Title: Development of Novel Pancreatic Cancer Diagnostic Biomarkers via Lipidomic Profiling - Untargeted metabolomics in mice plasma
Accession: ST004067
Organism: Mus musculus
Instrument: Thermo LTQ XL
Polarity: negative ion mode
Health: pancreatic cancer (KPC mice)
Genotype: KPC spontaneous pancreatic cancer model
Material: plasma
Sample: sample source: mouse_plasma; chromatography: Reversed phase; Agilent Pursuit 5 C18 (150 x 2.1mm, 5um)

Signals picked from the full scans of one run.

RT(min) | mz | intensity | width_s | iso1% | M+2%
0.63 | 254.9 | 2.6e4 | 9 | - | -
1.03 | 160.8 | 6.8e5 | 5 | - | -
1.03 | 162.8 | 6.6e5 | 5 | - | -
1.03 | 164.8 | 2.4e5 | 6 | - | -
1.03 | 154.9 | 1.3e5 | 5 | - | -
1.09 | 215.0 | 1.5e6 | 8 | - | -
1.09 | 268.8 | 4.7e5 | 4 | - | -
1.09 | 217.0 | 4.6e5 | 8 | - | -
1.09 | 266.8 | 3.1e5 | 3 | - | -
1.09 | 152.9 | 2.9e5 | 4 | - | -
1.09 | 270.8 | 2.9e5 | 3 | - | -
1.09 | 150.9 | 2.7e5 | 4 | - | -
1.10 | 269.1 | 3.1e5 | 9 | - | -
1.10 | 92.9 | 3.1e5 | 26 | - | -
1.10 | 276.8 | 2.6e5 | 4 | - | -
1.10 | 210.8 | 2.1e5 | 3 | - | -
1.11 | 179.1 | 4.8e5 | 10 | - | -
1.11 | 278.8 | 3.3e5 | 4 | - | -
1.12 | 249.1 | 7.2e5 | 4 | - | -
1.14 | 288.9 | 2.5e5 | 14 | - | -
1.14 | 286.9 | 2.5e5 | 14 | - | -
1.14 | 218.9 | 2.1e5 | 4 | - | -
1.14 | 113.0 | 1.9e5 | 8 | - | -
1.14 | 220.9 | 1.9e5 | 3 | - | -
1.16 | 230.9 | 1.8e5 | 11 | - | -
1.17 | 101.0 | 1.9e5 | 9 | - | -
1.18 | 103.0 | 8.5e5 | 14 | - | -
1.18 | 306.9 | 3.1e5 | 10 | - | -
1.18 | 228.9 | 2.8e5 | 14 | - | -
1.18 | 296.9 | 2.8e5 | 12 | - | -
1.18 | 181.0 | 2.6e5 | 9 | - | -
1.18 | 170.9 | 2.1e5 | 10 | - | -
1.18 | 89.0 | 1.9e5 | 11 | - | -
1.18 | 298.9 | 1.9e5 | 10 | - | -
1.19 | 113.0 | 1.3e6 | 11 | - | -
1.19 | 238.9 | 4.6e5 | 11 | - | -
1.26 | 105.0 | 2.9e5 | 14 | - | -
1.26 | 240.9 | 1.5e5 | 3 | - | -
1.28 | 157.0 | 1.1e6 | 10 | - | -
1.28 | 147.0 | 6.9e5 | 13 | - | -
1.28 | 201.0 | 3.9e5 | 8 | - | -
1.28 | 149.0 | 2.5e5 | 4 | - | -
1.32 | 218.9 | 2.1e5 | 3 | - | -
1.33 | 276.9 | 2.3e5 | 5 | - | -
1.33 | 187.0 | 1.1e6 | 2 | - | -
1.33 | 278.8 | 3.1e5 | 4 | - | -
1.33 | 410.2 | 2.3e5 | 2 | - | -
1.34 | 249.1 | 2.9e6 | 3 | 12 | -
1.34 | 114.1 | 2.4e6 | 3 | - | -
1.35 | 94.9 | 5.1e5 | 15 | - | -
1.36 | 268.8 | 6.4e5 | 8 | - | -
1.36 | 270.8 | 4.1e5 | 8 | - | -
1.36 | 266.8 | 3.8e5 | 7 | - | -
1.36 | 152.9 | 3.4e5 | 14 | - | -
1.36 | 150.9 | 3.3e5 | 14 | - | -
1.36 | 172.0 | 3.1e5 | 3 | - | -
1.36 | 210.8 | 2.5e5 | 8 | - | -
1.36 | 208.8 | 1.9e5 | 6 | - | -
1.39 | 162.8 | 1.1e6 | 48 | - | -
1.48 | 173.1 | 3.5e5 | 7 | - | -
1.48 | 116.1 | 2.8e5 | 6 | - | -
1.48 | 203.1 | 1.4e5 | 4 | - | -
1.49 | 251.1 | 6.5e5 | 7 | - | -
1.49 | 217.1 | 5.1e5 | 7 | - | -
1.49 | 338.1 | 2.8e5 | 7 | - | -
1.49 | 174.0 | 1.2e5 | 3 | - | -
1.50 | 160.8 | 1.2e6 | 49 | - | -
1.50 | 164.8 | 3.6e5 | 48 | - | -
1.52 | 154.9 | 1.1e5 | 5 | - | -
1.59 | 265.1 | 1.8e6 | 8 | 11 | -
1.59 | 231.1 | 1.0e6 | 7 | 12 | -
1.59 | 130.1 | 7.2e5 | 8 | - | -
1.59 | 187.1 | 6.0e5 | 7 | - | -
1.59 | 299.1 | 5.9e5 | 8 | - | -
1.59 | 164.1 | 4.7e5 | 8 | - | -
1.59 | 188.0 | 2.5e5 | 7 | - | -
1.59 | 221.1 | 2.2e5 | 8 | - | -
1.59 | 323.1 | 2.0e5 | 6 | - | -
1.59 | 117.0 | 1.4e5 | 11 | - | -
1.73 | 410.2 | 1.4e6 | 10 | 22 | -
1.73 | 412.2 | 4.5e5 | 10 | 19 | -
1.75 | 420.2 | 6.8e5 | 10 | 23 | -
1.75 | 374.2 | 4.7e5 | 10 | 21 | -
1.79 | 154.9 | 1.7e5 | 34 | - | -
1.79 | 156.9 | 1.1e5 | 32 | - | -
1.79 | 92.9 | 1.1e5 | 41 | - | -
1.79 | 266.8 | 6.7e4 | 21 | - | -
1.95 | 158.9 | 8.4e4 | 12 | - | -
1.97 | 173.0 | 5.1e4 | 57 | - | -
2.04 | 293.2 | 2.8e5 | 10 | 16 | -
2.07 | 191.1 | 1.2e5 | 9 | - | -
2.20 | 390.2 | 3.5e5 | 8 | 21 | -
2.21 | 235.9 | 1.0e5 | 32 | - | -
2.21 | 426.2 | 7.3e4 | 6 | - | -
2.26 | 233.9 | 1.6e5 | 32 | - | -
2.38 | 164.9 | 1.4e5 | 77 | - | -
2.38 | 166.9 | 4.3e4 | 34 | - | -
2.50 | 219.8 | 2.6e5 | 27 | - | -
2.50 | 221.8 | 1.8e5 | 27 | - | -
2.58 | 265.1 | 1.7e5 | 24 | - | -
